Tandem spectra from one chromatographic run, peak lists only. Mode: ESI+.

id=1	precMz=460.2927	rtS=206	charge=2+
n;peak_mz;height
1;57.034;2
2;73.029;2
3;87.045;6
4;89.060;50
5;101.060;5
6;133.086;37
7;145.086;6
8;177.112;12
9;221.138;2
10;443.267;76
11;451.780;100
12;460.294;15
END

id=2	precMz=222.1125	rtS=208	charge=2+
n;peak_mz;height
1;103.055;6
2;116.050;9
3;120.081;69
4;134.060;5
5;144.045;10
6;151.041;4
7;162.055;100
8;166.086;40
9;176.107;10
10;178.051;3
11;190.050;23
12;222.114;4
END

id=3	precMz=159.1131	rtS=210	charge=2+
n;peak_mz;height
1;70.030;13
2;70.066;8
3;72.045;100
4;88.076;82
5;114.055;40
6;159.113;42
END

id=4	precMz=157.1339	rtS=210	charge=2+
n;peak_mz;height
1;55.055;15
2;58.030;4
3;58.066;6
4;59.069;3
5;75.056;40
6;77.938;1
7;83.086;11
8;96.220;1
9;100.113;8
10;121.779;1
11;157.134;100
12;159.058;1
END

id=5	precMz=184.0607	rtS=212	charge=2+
n;peak_mz;height
1;65.039;6
2;92.050;4
3;110.060;2
4;120.045;4
5;138.055;3
6;148.039;48
7;166.050;100
8;184.061;46
END

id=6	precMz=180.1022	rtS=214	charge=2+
n;peak_mz;height
1;58.928;4
2;62.061;73
3;64.407;4
4;77.851;4
5;77.974;3
6;78.044;3
7;85.193;4
8;89.060;4
9;91.055;100
10;93.361;3
11;97.962;4
12;97.969;3
13;121.065;6
14;137.024;3
15;162.092;4
16;163.039;13
17;180.101;51
18;183.066;3
END

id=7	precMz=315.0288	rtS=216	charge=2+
n;peak_mz;height
1;58.066;4
2;59.991;3
3;75.027;6
4;85.011;11
5;85.029;3
6;102.038;27
7;113.006;5
8;116.071;3
9;131.016;15
10;135.014;4
11;148.043;100
12;165.978;9
13;166.986;10
14;167.994;53
15;179.045;3
16;199.966;21
17;298.002;2
18;315.029;80
END

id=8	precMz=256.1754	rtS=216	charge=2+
n;peak_mz;height
1;89.060;51
2;133.086;48
3;151.097;5
4;177.112;8
5;195.123;3
6;239.149;100
END

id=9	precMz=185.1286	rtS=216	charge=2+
n;peak_mz;height
1;70.066;8
2;98.061;40
3;100.076;6
4;125.108;31
5;126.092;100
6;143.118;18
7;149.043;3
8;167.054;6
9;185.129;46
END

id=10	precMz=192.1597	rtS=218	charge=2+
n;peak_mz;height
1;55.055;1
2;56.050;1
3;58.066;5
4;59.050;6
5;70.066;3
6;79.055;1
7;81.071;1
8;85.150;1
9;87.045;6
10;89.023;1
11;98.097;10
12;114.092;1
13;116.108;1
14;121.773;1
15;132.102;5
16;156.139;8
17;174.149;35
18;192.160;100
END

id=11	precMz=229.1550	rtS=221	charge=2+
n;peak_mz;height
1;70.066;33
2;86.097;57
3;116.071;100
4;229.155;34
END

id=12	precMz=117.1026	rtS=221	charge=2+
n;peak_mz;height
1;59.050;2
2;72.045;53
3;74.097;100
4;85.788;2
5;100.076;71
6;117.103;43
END

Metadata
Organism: Homo sapiens
Instrument: Thermo Q Exactive HF hybrid Orbitrap
This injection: time: infancy; material: feces; clinical group: not peanut allergic (tolerant); chromatography: HILIC; SeQuant ZIC-pHILIC (150 x 2.1 mm,5um); allergic infant: Tolerant infant
Dataset: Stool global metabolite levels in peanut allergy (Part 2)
